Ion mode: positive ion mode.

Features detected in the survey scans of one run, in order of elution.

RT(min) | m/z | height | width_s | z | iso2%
16.40 | 460.373 | 6.7e1 | 5 | - | -
16.40 | 420.348 | 5.8e1 | 12 | - | -
16.40 | 405.317 | 5.8e1 | 9 | - | -
16.40 | 545.463 | 1.4e2 | 9 | - | -
16.40 | 618.580 | 1.4e2 | 44 | - | -
16.40 | 608.583 | 1.3e2 | 4 | - | -
16.40 | 451.393 | 1.1e2 | 5 | - | -
16.40 | 642.557 | 1.0e2 | 3 | - | -
16.40 | 605.573 | 7.9e1 | 4 | - | -
16.40 | 525.410 | 7.6e1 | 7 | - | -
16.40 | 727.614 | 4.4e1 | 4 | - | -
16.40 | 338.332 | 3.7e1 | 6 | - | -
16.41 | 461.371 | 1.3e2 | 36 | - | -
16.41 | 584.484 | 1.1e2 | 6 | - | -
16.41 | 525.499 | 1.0e2 | 4 | - | -
16.41 | 581.571 | 9.6e1 | 6 | - | -
16.41 | 725.595 | 5.6e1 | 5 | - | -
16.41 | 638.549 | 5.6e1 | 3 | - | -
16.41 | 349.281 | 5.2e1 | 4 | - | -
16.41 | 542.552 | 5.1e1 | 6 | - | -
16.41 | 610.173 | 4.9e1 | 13 | - | -
16.41 | 583.596 | 4.7e1 | 11 | - | -
16.41 | 390.290 | 3.5e1 | 6 | - | -
16.42 | 559.477 | 1.3e2 | 6 | - | -
16.42 | 511.490 | 9.0e1 | 12 | - | -
16.42 | 925.641 | 8.4e1 | 8 | - | -
16.42 | 539.424 | 8.2e1 | 4 | - | -
16.42 | 882.632 | 8.0e1 | 8 | - | -
16.42 | 354.287 | 7.5e1 | 22 | - | -
16.42 | 676.665 | 6.5e1 | 3 | - | -
16.42 | 652.658 | 6.1e1 | 8 | - | -
16.42 | 341.276 | 4.8e1 | 2 | - | -
16.42 | 432.355 | 3.5e1 | 5 | - | -
16.43 | 441.363 | 1.5e2 | 16 | - | -
16.43 | 607.551 | 1.4e2 | 5 | - | -
16.43 | 438.383 | 1.4e2 | 19 | - | -
16.43 | 464.403 | 1.2e2 | 6 | - | -
16.43 | 608.598 | 1.2e2 | 4 | - | -
16.43 | 450.395 | 1.1e2 | 10 | - | -
16.43 | 613.501 | 1.1e2 | 13 | - | -
16.43 | 633.559 | 1.1e2 | 4 | - | -
16.43 | 641.534 | 8.9e1 | 13 | - | -
16.43 | 554.442 | 5.9e1 | 10 | - | -
16.43 | 409.353 | 5.7e1 | 8 | - | -
16.43 | 890.679 | 5.5e1 | 8 | 1 | -
16.43 | 527.527 | 5.3e1 | 9 | - | -
16.44 | 335.273 | 1.2e2 | 52 | - | -
16.44 | 555.449 | 1.2e2 | 11 | - | -
16.44 | 881.617 | 1.2e2 | 8 | 1 | -
16.44 | 539.526 | 9.7e1 | 9 | - | -
16.44 | 433.341 | 9.1e1 | 18 | - | -
16.44 | 427.376 | 6.0e1 | 6 | - | -
16.44 | 663.455 | 5.5e1 | 3 | - | -
16.44 | 672.636 | 4.7e1 | 4 | - | -
16.44 | 715.645 | 4.3e1 | 4 | - | -
16.44 | 897.572 | 4.3e1 | 6 | - | -
16.45 | 512.411 | 1.2e2 | 5 | - | -
16.45 | 419.336 | 7.6e1 | 4 | - | -
16.46 | 438.377 | 1.5e2 | 7 | - | -
16.46 | 658.510 | 1.4e2 | 4 | - | -
16.46 | 574.514 | 1.3e2 | 6 | - | -
16.46 | 589.516 | 1.2e2 | 4 | - | -
16.46 | 659.526 | 1.1e2 | 6 | - | -
16.46 | 575.510 | 9.7e1 | 6 | - | -
16.46 | 394.337 | 8.6e1 | 18 | - | -
16.46 | 581.466 | 6.6e1 | 5 | - | -
16.46 | 383.326 | 4.1e1 | 3 | - | -
16.46 | 587.480 | 1.3e2 | 9 | - | -
16.46 | 837.586 | 1.2e2 | 9 | 1 | -
16.46 | 518.452 | 1.1e2 | 16 | - | -
16.46 | 492.430 | 1.1e2 | 7 | - | -
16.46 | 436.381 | 9.0e1 | 8 | - | -
16.46 | 700.570 | 8.7e1 | 3 | - | -
16.46 | 569.571 | 7.5e1 | 19 | - | -
16.46 | 502.400 | 7.4e1 | 4 | - | -
16.46 | 392.308 | 6.5e1 | 6 | - | -
16.46 | 747.570 | 5.7e1 | 5 | - | -
16.46 | 635.615 | 4.5e1 | 5 | - | -
16.46 | 514.520 | 3.6e1 | 5 | - | -
16.46 | 195.117 | 3.5e1 | 9 | - | -
16.47 | 519.445 | 1.4e2 | 10 | - | -
16.47 | 436.374 | 1.0e2 | 8 | - | -
16.47 | 411.350 | 8.7e1 | 10 | - | -
16.47 | 448.375 | 8.7e1 | 5 | - | -
16.47 | 403.295 | 7.1e1 | 8 | - | -
16.47 | 426.393 | 6.8e1 | 4 | - | -
16.47 | 809.554 | 6.7e1 | 2 | - | -
16.47 | 846.645 | 6.0e1 | 7 | - | -
16.47 | 639.569 | 6.0e1 | 5 | - | -
16.47 | 795.572 | 5.4e1 | 3 | - | -
16.47 | 660.486 | 4.9e1 | 4 | - | -
16.47 | 382.328 | 4.7e1 | 10 | - | -
16.47 | 461.274 | 4.4e1 | 7 | - | -
16.47 | 416.307 | 4.4e1 | 7 | - | -
16.47 | 406.335 | 3.9e1 | 8 | - | -
16.47 | 390.296 | 3.8e1 | 4 | - | -
16.48 | 603.517 | 1.3e2 | 4 | - | -
16.48 | 477.402 | 1.3e2 | 16 | - | -
16.48 | 533.464 | 1.2e2 | 11 | - | -
16.48 | 513.406 | 1.2e2 | 5 | - | -
16.48 | 625.537 | 1.2e2 | 5 | - | -
16.48 | 506.454 | 1.1e2 | 12 | - | -
16.48 | 380.317 | 1.1e2 | 8 | - | -
16.48 | 530.440 | 1.1e2 | 13 | - | -
16.48 | 511.479 | 9.2e1 | 7 | - | -
16.48 | 389.279 | 8.3e1 | 21 | - | -
16.48 | 355.294 | 8.3e1 | 3 | - | -
16.48 | 660.620 | 7.2e1 | 9 | - | -
16.48 | 711.603 | 6.4e1 | 9 | - | -
16.48 | 369.308 | 5.7e1 | 7 | - | -
16.48 | 726.625 | 5.5e1 | 6 | - | -
16.48 | 570.585 | 4.8e1 | 7 | - | -
16.48 | 420.355 | 4.6e1 | 5 | - | -
16.48 | 500.503 | 4.4e1 | 8 | - | -
16.49 | 517.430 | 1.5e2 | 3 | - | -
16.49 | 557.454 | 1.4e2 | 48 | - | -
16.49 | 793.562 | 1.4e2 | 8 | 1 | -
16.49 | 357.258 | 1.3e2 | 42 | 1 | -
16.49 | 602.538 | 1.3e2 | 4 | - | -
16.49 | 607.568 | 1.2e2 | 3 | - | -
16.49 | 515.416 | 1.1e2 | 11 | - | -
16.49 | 439.381 | 1.1e2 | 4 | - | -
16.49 | 490.415 | 1.0e2 | 13 | - | -
16.49 | 504.435 | 9.5e1 | 5 | - | -
16.49 | 703.538 | 9.2e1 | 3 | - | -
16.49 | 421.343 | 8.9e1 | 13 | - | -
16.49 | 471.360 | 7.8e1 | 12 | - | -
16.49 | 669.553 | 7.2e1 | 7 | - | -
16.49 | 434.361 | 6.8e1 | 12 | - | -
16.49 | 409.347 | 6.2e1 | 8 | - | -
16.49 | 385.286 | 5.6e1 | 6 | - | -
16.49 | 499.501 | 3.9e1 | 7 | - | -
16.49 | 679.442 | 3.3e1 | 5 | - | -
16.50 | 542.425 | 1.4e2 | 17 | - | -
16.50 | 537.500 | 1.1e2 | 5 | - | -
16.50 | 643.535 | 1.0e2 | 3 | - | -
16.50 | 684.563 | 1.0e2 | 4 | - | -
16.50 | 616.467 | 1.0e2 | 4 | - | -
16.50 | 497.469 | 9.3e1 | 15 | - | -
16.50 | 622.616 | 8.7e1 | 6 | - | -
16.50 | 500.409 | 6.5e1 | 10 | - | -
16.51 | 664.661 | 6.4e1 | 7 | - | -
16.51 | 488.399 | 6.3e1 | 3 | - | -
16.51 | 470.456 | 6.1e1 | 10 | - | -
16.51 | 382.319 | 5.6e1 | 7 | - | -
16.51 | 706.714 | 3.7e1 | 6 | - | -
16.51 | 749.532 | 1.4e2 | 4 | - | -
16.51 | 620.587 | 1.4e2 | 4 | - | -
16.51 | 553.448 | 7.3e1 | 5 | - | -
16.51 | 596.497 | 7.2e1 | 6 | - | -
16.51 | 408.358 | 7.1e1 | 5 | - | -
16.51 | 398.355 | 5.0e1 | 2 | - | -
16.51 | 387.261 | 3.7e1 | 4 | - | -
16.52 | 749.542 | 1.4e2 | 10 | - | -
16.52 | 504.427 | 1.0e2 | 10 | - | -
16.52 | 712.605 | 8.6e1 | 8 | - | -
16.52 | 758.593 | 8.1e1 | 12 | - | -
16.52 | 540.429 | 8.1e1 | 4 | - | -
16.52 | 671.569 | 7.9e1 | 8 | - | -
16.52 | 483.371 | 7.4e1 | 5 | - | -
16.52 | 765.508 | 7.1e1 | 6 | - | -
16.52 | 704.680 | 4.1e1 | 3 | - | -
16.53 | 589.493 | 1.4e2 | 6 | - | -
16.53 | 547.480 | 1.3e2 | 4 | - | -
16.53 | 574.520 | 1.1e2 | 8 | - | -
16.53 | 541.442 | 1.1e2 | 5 | - | -
16.53 | 582.586 | 1.1e2 | 6 | - | -
16.53 | 648.621 | 9.9e1 | 7 | - | -
16.53 | 703.534 | 9.5e1 | 4 | - | -
16.53 | 483.451 | 9.1e1 | 4 | - | -
16.53 | 712.620 | 8.3e1 | 6 | - | -
16.53 | 688.524 | 7.0e1 | 6 | - | -
16.53 | 577.399 | 6.7e1 | 6 | - | -
16.53 | 575.412 | 6.1e1 | 8 | - | -
16.53 | 711.593 | 5.9e1 | 9 | - | -
16.54 | 423.350 | 1.2e2 | 15 | - | -
16.54 | 569.461 | 9.6e1 | 4 | - | -
16.54 | 476.409 | 7.1e1 | 4 | - | -
16.54 | 511.386 | 7.1e1 | 6 | - | -
16.54 | 759.582 | 5.1e1 | 4 | - | -
16.55 | 705.508 | 1.4e2 | 8 | - | -
16.55 | 568.571 | 1.2e2 | 5 | - | -
16.55 | 714.577 | 1.2e2 | 9 | - | -
16.55 | 567.564 | 9.1e1 | 7 | - | -
16.55 | 393.314 | 8.4e1 | 12 | - | -
16.55 | 533.374 | 6.8e1 | 4 | - | -
16.55 | 760.594 | 5.5e1 | 7 | - | -
16.55 | 542.559 | 4.5e1 | 4 | - | -
16.56 | 496.454 | 1.5e2 | 4 | - | -
16.56 | 469.292 | 1.3e2 | 4 | - | -
16.56 | 628.529 | 1.2e2 | 5 | - | -
16.56 | 597.494 | 1.1e2 | 4 | - | -
16.56 | 507.455 | 1.1e2 | 4 | - | -
16.56 | 599.502 | 1.1e2 | 10 | - | -
16.56 | 595.489 | 1.1e2 | 8 | - | -
16.56 | 655.546 | 9.2e1 | 9 | - | -
16.56 | 636.625 | 8.7e1 | 4 | - | -
16.56 | 462.389 | 7.9e1 | 6 | - | -
16.56 | 284.290 | 6.6e1 | 6 | - | -
16.56 | 378.295 | 4.5e1 | 4 | - | -
16.56 | 755.617 | 4.3e1 | 8 | - | -
16.56 | 322.287 | 3.8e1 | 6 | - | -
16.56 | 685.556 | 1.1e2 | 13 | - | -
16.56 | 457.353 | 7.7e1 | 6 | - | -
16.56 | 662.645 | 7.7e1 | 5 | - | -
16.56 | 750.538 | 6.4e1 | 4 | - | -
16.56 | 688.503 | 6.4e1 | 4 | - | -
16.56 | 662.496 | 6.2e1 | 3 | - | -
16.56 | 706.685 | 4.3e1 | 3 | - | -
16.57 | 503.415 | 1.4e2 | 3 | - | -
16.57 | 634.601 | 1.4e2 | 8 | - | -
16.57 | 584.485 | 1.3e2 | 13 | - | -
16.57 | 540.532 | 1.1e2 | 7 | - | -
16.57 | 563.521 | 1.0e2 | 6 | - | -
16.57 | 380.315 | 1.0e2 | 18 | - | -
16.57 | 539.520 | 8.4e1 | 3 | - | -
16.57 | 355.291 | 8.1e1 | 17 | - | -
16.57 | 474.386 | 7.2e1 | 8 | - | -
16.57 | 363.281 | 6.8e1 | 5 | - | -
16.57 | 469.438 | 6.0e1 | 3 | - | -
16.58 | 561.474 | 1.5e2 | 4 | - | -
16.58 | 479.407 | 1.4e2 | 6 | - | -
16.58 | 670.554 | 1.3e2 | 13 | - | -
16.58 | 517.434 | 1.2e2 | 7 | - | -
16.58 | 579.557 | 1.0e2 | 7 | - | -
16.58 | 353.286 | 7.3e1 | 24 | - | -
16.58 | 368.302 | 6.9e1 | 27 | - | -
16.58 | 419.323 | 6.3e1 | 5 | - | -
16.58 | 663.467 | 6.0e1 | 4 | - | -
16.58 | 352.292 | 5.1e1 | 14 | - | -
16.58 | 739.610 | 4.8e1 | 12 | - | -
16.58 | 649.469 | 4.2e1 | 6 | - | -
16.58 | 881.632 | 3.5e1 | 4 | - | -
16.58 | 527.529 | 3.4e1 | 6 | - | -
16.59 | 626.531 | 1.5e2 | 7 | - | -
16.59 | 661.493 | 1.4e2 | 12 | - | -
16.59 | 627.525 | 1.1e2 | 5 | - | -
16.59 | 478.413 | 1.0e2 | 5 | - | -
16.59 | 735.454 | 9.3e1 | 4 | - | -
16.59 | 641.530 | 9.0e1 | 10 | - | -
16.59 | 393.308 | 8.8e1 | 4 | - | -
16.59 | 525.410 | 8.5e1 | 3 | - | -
16.59 | 682.584 | 8.2e1 | 5 | - | -
16.59 | 646.613 | 8.0e1 | 5 | - | -
16.59 | 673.570 | 6.3e1 | 4 | - | -
16.59 | 417.309 | 6.2e1 | 11 | - | -
16.59 | 704.538 | 5.2e1 | 4 | - | -
16.59 | 772.602 | 4.5e1 | 4 | - | -
16.59 | 833.629 | 3.6e1 | 7 | - | -
16.59 | 513.517 | 3.4e1 | 5 | - | -
16.59 | 324.319 | 3.4e1 | 2 | - | -
16.60 | 603.517 | 1.4e2 | 5 | - | -
16.60 | 684.577 | 1.2e2 | 19 | - | -
16.60 | 493.428 | 1.2e2 | 6 | - | -
16.60 | 686.553 | 8.3e1 | 10 | - | -
16.60 | 392.300 | 6.6e1 | 8 | - | -
16.60 | 623.617 | 6.1e1 | 5 | - | -
16.60 | 484.483 | 5.9e1 | 11 | - | -
16.61 | 517.427 | 1.5e2 | 17 | - | -
16.61 | 523.475 | 1.3e2 | 8 | - | -
16.61 | 555.452 | 1.2e2 | 15 | - | -
16.61 | 377.293 | 1.1e2 | 6 | - | -
16.61 | 640.562 | 1.1e2 | 8 | - | -
16.61 | 597.509 | 1.0e2 | 4 | - | -
16.61 | 489.331 | 7.9e1 | 6 | - | -
16.61 | 662.636 | 6.9e1 | 4 | - | -
16.61 | 677.462 | 5.5e1 | 3 | - | -
16.61 | 839.580 | 3.4e1 | 4 | - | -
16.62 | 479.418 | 1.3e2 | 4 | - | -
16.62 | 492.432 | 1.1e2 | 3 | - | -
16.62 | 490.418 | 9.5e1 | 7 | - | -
16.62 | 544.461 | 9.1e1 | 11 | - | -
16.62 | 476.397 | 9.1e1 | 24 | - | -
16.62 | 502.408 | 8.6e1 | 8 | - | -
16.62 | 743.599 | 4.7e1 | 8 | - | -
16.62 | 769.633 | 4.3e1 | 5 | - | -
16.62 | 523.484 | 1.2e2 | 6 | - | -
16.62 | 513.407 | 1.1e2 | 6 | - | -
16.62 | 703.552 | 1.1e2 | 6 | - | -
16.62 | 393.313 | 1.0e2 | 3 | - | -
16.62 | 371.275 | 6.4e1 | 4 | - | -
16.62 | 681.552 | 6.1e1 | 5 | - | -
16.62 | 541.537 | 5.1e1 | 2 | - | -
16.62 | 651.498 | 4.5e1 | 5 | - | -
16.62 | 385.282 | 4.3e1 | 3 | - | -
16.62 | 341.283 | 3.5e1 | 3 | - | -
16.63 | 617.469 | 1.4e2 | 6 | 1 | -
16.63 | 543.435 | 1.4e2 | 9 | - | -
16.63 | 483.448 | 8.4e1 | 4 | - | -
16.63 | 498.495 | 7.9e1 | 14 | - | -
16.63 | 471.352 | 7.4e1 | 7 | - | -
16.63 | 102.090 | 5.8e1 | 4 | - | -
16.63 | 686.645 | 5.7e1 | 5 | - | -
16.63 | 460.350 | 5.4e1 | 5 | - | -
16.63 | 444.341 | 5.2e1 | 19 | - | -
16.63 | 876.655 | 4.3e1 | 3 | - | -
16.64 | 545.451 | 1.4e2 | 4 | - | -
16.64 | 537.499 | 1.3e2 | 7 | - | -
16.64 | 659.536 | 1.2e2 | 4 | - | -
16.64 | 489.406 | 1.2e2 | 6 | - | -
16.64 | 646.603 | 9.7e1 | 2 | - | -
16.64 | 389.281 | 7.8e1 | 10 | - | -
16.64 | 408.352 | 7.8e1 | 23 | - | -
16.64 | 595.592 | 7.7e1 | 5 | - | -
16.64 | 433.343 | 7.6e1 | 13 | - | -
16.64 | 383.321 | 4.5e1 | 5 | - | -
16.64 | 431.334 | 4.4e1 | 5 | - | -
16.65 | 599.488 | 1.3e2 | 7 | - | -
16.65 | 415.297 | 1.0e2 | 21 | - | -
16.65 | 643.543 | 9.9e1 | 6 | - | -
16.65 | 567.555 | 9.1e1 | 5 | - | -
16.65 | 596.598 | 8.9e1 | 2 | - | -
16.65 | 640.553 | 8.4e1 | 10 | - | -
16.65 | 696.583 | 7.5e1 | 5 | - | -
16.65 | 486.378 | 7.2e1 | 3 | - | -
16.65 | 711.588 | 6.3e1 | 7 | - | -
16.65 | 742.594 | 5.9e1 | 4 | - | -
16.65 | 349.282 | 5.2e1 | 4 | - | -
16.65 | 500.393 | 5.2e1 | 4 | - | -
16.65 | 688.669 | 4.6e1 | 5 | - | -
16.65 | 732.546 | 4.2e1 | 4 | - | -
16.65 | 343.297 | 3.7e1 | 9 | - | -
16.65 | 215.123 | 3.6e1 | 6 | - | -
16.65 | 718.268 | 3.5e1 | 2 | - | -
16.65 | 418.328 | 3.4e1 | 2 | - | -
16.66 | 508.465 | 1.5e2 | 6 | - | -
16.66 | 438.377 | 1.3e2 | 14 | - | -
16.66 | 601.499 | 1.3e2 | 3 | - | -
16.66 | 551.517 | 1.2e2 | 5 | - | -
16.66 | 443.332 | 1.1e2 | 24 | - | -
16.66 | 712.618 | 9.7e1 | 5 | - | -
16.66 | 726.609 | 6.4e1 | 4 | - | -
16.66 | 345.240 | 5.9e1 | 5 | - | -
16.66 | 740.615 | 4.3e1 | 4 | - | -
16.66 | 795.562 | 4.1e1 | 5 | - | -
16.66 | 358.258 | 3.6e1 | 13 | - | -
16.66 | 527.528 | 3.4e1 | 3 | - | -
16.67 | 530.425 | 1.3e2 | 5 | - | -
16.67 | 541.435 | 1.1e2 | 14 | - | -
16.67 | 492.440 | 1.0e2 | 5 | - | -
16.67 | 453.397 | 1.0e2 | 11 | - | -
16.67 | 381.317 | 9.2e1 | 14 | - | -
16.67 | 511.476 | 8.7e1 | 6 | - | -
16.67 | 457.342 | 7.7e1 | 8 | - | -
16.67 | 653.552 | 7.6e1 | 4 | - | -
16.67 | 624.628 | 7.1e1 | 10 | - | -
16.67 | 427.380 | 6.1e1 | 9 | - | -
16.67 | 704.548 | 5.0e1 | 4 | - | -
16.67 | 387.264 | 4.5e1 | 5 | - | -
16.67 | 692.694 | 3.4e1 | 3 | - | -
16.67 | 481.429 | 1.3e2 | 18 | - | -
16.67 | 636.612 | 1.1e2 | 4 | - | -
16.67 | 464.404 | 1.0e2 | 14 | - | -
16.67 | 577.533 | 1.0e2 | 4 | - | -
16.67 | 425.367 | 9.8e1 | 19 | - | -
16.67 | 514.413 | 7.2e1 | 5 | - | -
16.67 | 426.391 | 6.0e1 | 4 | - | -
16.67 | 331.205 | 3.5e1 | 7 | - | -
16.68 | 437.371 | 1.4e2 | 24 | - | -
16.68 | 549.492 | 1.3e2 | 6 | - | -
16.68 | 450.391 | 1.2e2 | 40 | - | -
16.68 | 513.411 | 1.1e2 | 8 | - | -
16.68 | 583.483 | 1.0e2 | 8 | - | -
16.68 | 622.615 | 9.4e1 | 9 | - | -
16.68 | 664.636 | 9.0e1 | 3 | - | -
16.68 | 478.425 | 8.1e1 | 3 | - | -
16.68 | 611.502 | 7.6e1 | 4 | - | -
16.68 | 707.496 | 6.1e1 | 14 | - | -
16.68 | 742.621 | 6.0e1 | 4 | - | -
16.68 | 793.572 | 5.8e1 | 7 | - | -
16.68 | 291.248 | 5.7e1 | 12 | - | -
16.68 | 675.490 | 3.5e1 | 4 | - | -
16.69 | 449.375 | 1.4e2 | 10 | - | -
16.69 | 463.384 | 1.3e2 | 3 | - | -
16.69 | 533.466 | 1.2e2 | 7 | - | -
16.69 | 380.321 | 8.9e1 | 4 | - | -
16.69 | 421.348 | 8.1e1 | 14 | - | -
16.69 | 420.358 | 6.1e1 | 9 | - | -
16.70 | 436.372 | 1.5e2 | 7 | - | -
16.70 | 451.386 | 1.3e2 | 37 | - | -
16.70 | 437.376 | 1.2e2 | 7 | - | -
16.70 | 539.516 | 9.5e1 | 7 | - | -
16.70 | 798.591 | 6.8e1 | 3 | - | -
16.70 | 150.028 | 5.2e1 | 3 | - | -
16.70 | 679.663 | 3.6e1 | 5 | - | -
16.71 | 465.399 | 1.4e2 | 13 | - | -
16.71 | 423.349 | 1.4e2 | 26 | - | -
16.71 | 429.238 | 1.3e2 | 5 | - | -
16.71 | 415.294 | 1.3e2 | 13 | - | -
16.71 | 509.469 | 1.2e2 | 8 | - | -
16.71 | 422.344 | 1.1e2 | 5 | - | -
16.71 | 261.144 | 1.0e2 | 4 | - | -
16.71 | 626.543 | 1.0e2 | 4 | - | -
16.71 | 581.563 | 9.9e1 | 9 | - | -
16.71 | 397.332 | 8.0e1 | 21 | - | -
16.71 | 533.366 | 7.0e1 | 4 | - | -
16.71 | 398.357 | 4.5e1 | 6 | - | -
16.71 | 689.667 | 3.6e1 | 5 | - | -
16.72 | 494.447 | 1.5e2 | 5 | - | -
16.72 | 783.574 | 1.1e2 | 4 | - | -
